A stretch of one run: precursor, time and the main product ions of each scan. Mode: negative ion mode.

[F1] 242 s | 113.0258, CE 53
Peak m/z, RA
60.0400, 133
68.9957, 999
69.0347, 178
75.9321, 155
93.1166, 164

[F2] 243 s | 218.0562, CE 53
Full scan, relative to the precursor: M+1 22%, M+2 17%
Peak m/z, RA
79.0273, 263
93.0357, 376
94.0388, 999
115.0223, 611
116.0255, 335
218.0569, 579

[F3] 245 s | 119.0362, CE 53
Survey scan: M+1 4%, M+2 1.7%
Peak m/z, RA
71.0140, 53
72.9932, 594
73.0296, 70
75.0090, 320
119.0363, 999

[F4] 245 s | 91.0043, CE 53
Peak m/z, RA
53.7197, 732
55.8081, 783
87.4016, 999

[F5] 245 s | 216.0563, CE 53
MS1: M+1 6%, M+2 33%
Peak m/z, RA
61.5711, 73
62.5513, 85
76.9872, 91
107.3289, 90
108.7576, 107
114.0258, 999
216.0563, 642

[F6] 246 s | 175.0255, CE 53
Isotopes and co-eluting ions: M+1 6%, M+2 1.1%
Peak m/z, RA
71.8405, 930
79.3116, 999
80.0250, 952
97.4083, 791
141.1939, 965

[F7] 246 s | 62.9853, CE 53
Peak m/z, RA
53.0231, 16
62.9853, 999

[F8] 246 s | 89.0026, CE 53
Peak m/z, RA
71.0140, 999
87.0094, 589

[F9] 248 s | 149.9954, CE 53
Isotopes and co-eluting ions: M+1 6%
Peak m/z, RA
50.2662, 751
56.1433, 728
62.3351, 756
66.8693, 880
79.8499, 999

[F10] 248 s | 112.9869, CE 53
Peak m/z, RA
55.0928, 183
58.1709, 208
68.9957, 999
69.0347, 330
76.5739, 174
77.2259, 170
77.7775, 184
91.9742, 201

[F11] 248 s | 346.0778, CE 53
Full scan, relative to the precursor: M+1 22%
Peak m/z, RA
53.1551, 130
58.3403, 116
60.6021, 117
61.9882, 999
62.8896, 119
174.5605, 147
234.0983, 187

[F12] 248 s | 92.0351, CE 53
Peak m/z, RA
53.6006, 225
69.9808, 214
76.8961, 236
92.0352, 999

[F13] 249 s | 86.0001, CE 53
Peak m/z, RA
56.3640, 228
57.9781, 264
79.2643, 246
82.2825, 274
86.0002, 999

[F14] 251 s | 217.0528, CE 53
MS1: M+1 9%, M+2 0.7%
Peak m/z, RA
93.0353, 742
96.9613, 36
101.0062, 50
115.0221, 999
137.0258, 167
173.0269, 37
217.0527, 390

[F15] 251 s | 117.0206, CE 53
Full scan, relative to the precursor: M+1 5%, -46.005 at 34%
Peak m/z, RA
68.0832, 190
73.0295, 999
99.9268, 444
101.9563, 238
108.8900, 206

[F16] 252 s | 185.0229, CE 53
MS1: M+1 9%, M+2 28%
Peak m/z, RA
74.1035, 699
91.9724, 837
141.0239, 999
142.1563, 870

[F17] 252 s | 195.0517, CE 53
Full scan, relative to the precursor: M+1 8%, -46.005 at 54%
Peak m/z, RA
52.3074, 788
89.0078, 831
100.0227, 927
119.9268, 999
141.5596, 899

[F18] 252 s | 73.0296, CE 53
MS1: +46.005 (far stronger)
Peak m/z, RA
52.1000, 276
69.3724, 347
73.0295, 999

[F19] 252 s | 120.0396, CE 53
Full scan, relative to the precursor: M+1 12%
Peak m/z, RA
50.6864, 482
58.4762, 388
58.9627, 403
61.9883, 615
90.4211, 501
101.8425, 394
120.0398, 999

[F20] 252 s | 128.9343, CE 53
Peak m/z, RA
55.7661, 497
56.4332, 492
56.5743, 467
57.6932, 506
85.0299, 999

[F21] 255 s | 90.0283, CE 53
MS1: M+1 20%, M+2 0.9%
Peak m/z, RA
53.2434, 22
72.0171, 25
77.7834, 26
90.0284, 999

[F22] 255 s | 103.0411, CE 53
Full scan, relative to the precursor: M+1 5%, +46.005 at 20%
Peak m/z, RA
57.0344, 454
59.0136, 559
100.8502, 231
103.0412, 999

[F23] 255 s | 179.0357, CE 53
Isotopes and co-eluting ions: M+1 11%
Peak m/z, RA
57.9755, 137
82.9059, 108
128.8965, 83
134.0388, 281
135.0465, 999
141.0822, 114
144.1109, 98

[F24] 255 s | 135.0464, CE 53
Peak m/z, RA
99.9269, 628
135.0466, 999

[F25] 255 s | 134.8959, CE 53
Peak m/z, RA
99.9268, 914
115.0222, 435
127.1669, 371
134.8963, 999

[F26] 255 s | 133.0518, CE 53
Peak m/z, RA
52.5473, 703
133.0523, 999

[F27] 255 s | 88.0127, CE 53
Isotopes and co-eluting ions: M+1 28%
Peak m/z, RA
58.2335, 854
63.0796, 979
66.6118, 999
73.9565, 990

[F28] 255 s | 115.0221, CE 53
Peak m/z, RA
53.5198, 341
60.1772, 377
61.0928, 372
70.0531, 414
70.2419, 446
103.5307, 430
115.0225, 999

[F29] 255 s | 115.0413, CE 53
Peak m/z, RA
56.6849, 827
56.7570, 805
56.9118, 853
82.5970, 949
91.3716, 999

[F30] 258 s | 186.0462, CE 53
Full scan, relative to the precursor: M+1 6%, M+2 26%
Peak m/z, RA
69.0500, 129
86.1113, 132
114.0260, 999
186.0470, 947

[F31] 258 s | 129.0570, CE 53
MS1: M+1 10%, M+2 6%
Peak m/z, RA
51.6405, 500
62.8343, 587
66.8565, 575
68.2443, 552
69.4436, 601
78.5339, 572
78.7815, 701
85.0300, 999

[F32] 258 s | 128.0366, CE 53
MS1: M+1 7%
Peak m/z, RA
51.4200, 192
103.8644, 226
108.0534, 264
128.0367, 999

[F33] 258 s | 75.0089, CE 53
Peak m/z, RA
68.8374, 320
75.0091, 999

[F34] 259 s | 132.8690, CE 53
Peak m/z, RA
64.3393, 287
68.7269, 301
70.2990, 272
71.9042, 280
85.7517, 300
132.8692, 999

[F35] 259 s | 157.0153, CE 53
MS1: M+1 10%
Peak m/z, RA
50.1805, 628
54.0935, 722
58.5619, 819
61.3372, 774
69.0345, 999
76.5891, 774
80.4181, 818

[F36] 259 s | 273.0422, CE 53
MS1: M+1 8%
Peak m/z, RA
67.0766, 524
115.0219, 999
172.1180, 479
177.9138, 615
185.0273, 735
259.7761, 500

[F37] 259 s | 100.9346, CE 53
Peak m/z, RA
55.0189, 806
68.0536, 999
93.9853, 793

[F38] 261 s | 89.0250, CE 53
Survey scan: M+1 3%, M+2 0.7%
Peak m/z, RA
71.0139, 37
87.0093, 16
89.0251, 999

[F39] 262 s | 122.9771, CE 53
Peak m/z, RA
74.9836, 46
79.9577, 999
91.9737, 72
94.9817, 149
122.9771, 247

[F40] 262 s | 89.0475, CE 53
Peak m/z, RA
71.0139, 999
87.0093, 577

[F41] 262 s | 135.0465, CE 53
Peak m/z, RA
71.1932, 132
85.0698, 111
93.0355, 999
124.7281, 152

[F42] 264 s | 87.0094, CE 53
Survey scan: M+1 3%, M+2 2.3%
Peak m/z, RA
50.6061, 65
64.2435, 77
73.4112, 79
76.4816, 92
87.0094, 999

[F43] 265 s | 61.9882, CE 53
Peak m/z, RA
61.9882, 999

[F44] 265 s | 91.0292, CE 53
Peak m/z, RA
84.5155, 148
91.0295, 999

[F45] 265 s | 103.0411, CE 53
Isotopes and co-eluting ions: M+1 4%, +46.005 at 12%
Peak m/z, RA
56.0562, 519
72.9932, 860
75.0090, 654
86.0122, 433
91.9745, 999

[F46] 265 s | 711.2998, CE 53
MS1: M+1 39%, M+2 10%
Peak m/z, RA
51.9469, 117
79.9577, 999
80.9656, 273
91.9759, 581
127.0903, 168
132.8765, 145
251.9145, 173
330.2347, 201
335.7130, 167
498.2909, 671
617.8990, 195
698.0378, 177

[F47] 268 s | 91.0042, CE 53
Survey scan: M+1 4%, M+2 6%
Peak m/z, RA
62.4879, 999
64.1646, 789
88.2706, 933

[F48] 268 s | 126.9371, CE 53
Peak m/z, RA
51.8132, 926
52.4618, 748
53.5338, 999
56.9041, 781
119.3048, 843

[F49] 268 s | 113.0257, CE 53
Peak m/z, RA
53.1027, 141
60.8351, 150
62.7191, 161
66.3436, 178
68.9959, 999
69.0346, 320
72.1836, 183
72.4028, 160
81.3732, 162
89.2177, 176
89.3962, 212
91.9752, 393
97.7290, 194
111.5124, 175

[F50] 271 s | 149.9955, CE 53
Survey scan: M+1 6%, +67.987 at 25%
Peak m/z, RA
56.0050, 281
58.0075, 374
91.9763, 999
106.0062, 382
118.1552, 287
149.9954, 441

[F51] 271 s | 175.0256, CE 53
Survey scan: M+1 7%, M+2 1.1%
Peak m/z, RA
83.9035, 660
87.0091, 999
88.0130, 825
94.8623, 654

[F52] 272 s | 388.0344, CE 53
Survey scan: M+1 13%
Peak m/z, RA
94.0979, 813
200.9847, 844
320.1658, 805
339.2415, 999

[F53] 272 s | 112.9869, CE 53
Peak m/z, RA
66.0783, 159
68.9958, 999
69.0347, 331
82.9590, 167
91.9752, 705

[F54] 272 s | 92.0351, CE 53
Peak m/z, RA
53.2222, 219
59.2017, 213
65.5366, 220
77.5486, 219
92.0355, 999

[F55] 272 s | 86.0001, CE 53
Peak m/z, RA
63.1385, 219
72.5224, 205
86.0002, 999

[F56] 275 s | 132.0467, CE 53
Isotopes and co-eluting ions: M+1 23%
Peak m/z, RA
93.5847, 386
132.0466, 999

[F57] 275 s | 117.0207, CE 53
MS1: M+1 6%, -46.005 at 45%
Peak m/z, RA
58.0850, 215
73.0297, 999
91.9741, 271

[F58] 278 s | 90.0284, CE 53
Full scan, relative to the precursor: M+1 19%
Peak m/z, RA
70.4582, 28
70.9704, 38
71.6216, 31
72.0173, 42
72.8366, 29
74.2794, 31
90.0284, 999

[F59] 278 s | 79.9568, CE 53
Peak m/z, RA
79.3469, 32
79.9577, 999

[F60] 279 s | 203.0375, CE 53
Peak m/z, RA
61.0812, 218
91.9706, 213
91.9761, 547
115.0223, 999
168.9565, 177
187.1850, 216
203.0380, 784

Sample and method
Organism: Rattus norvegicus
Mass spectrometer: Thermo Q Exactive Orbitrap
Run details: dose: 15 mg/kg/day; health: chronic social isolation (depression model); treatment: fluoxetine; material: serum; time: 3 weeks treatment; chromatography: HILIC; SeQuant ZIC-HILIC (150 x 2.1mm,5um)
Study: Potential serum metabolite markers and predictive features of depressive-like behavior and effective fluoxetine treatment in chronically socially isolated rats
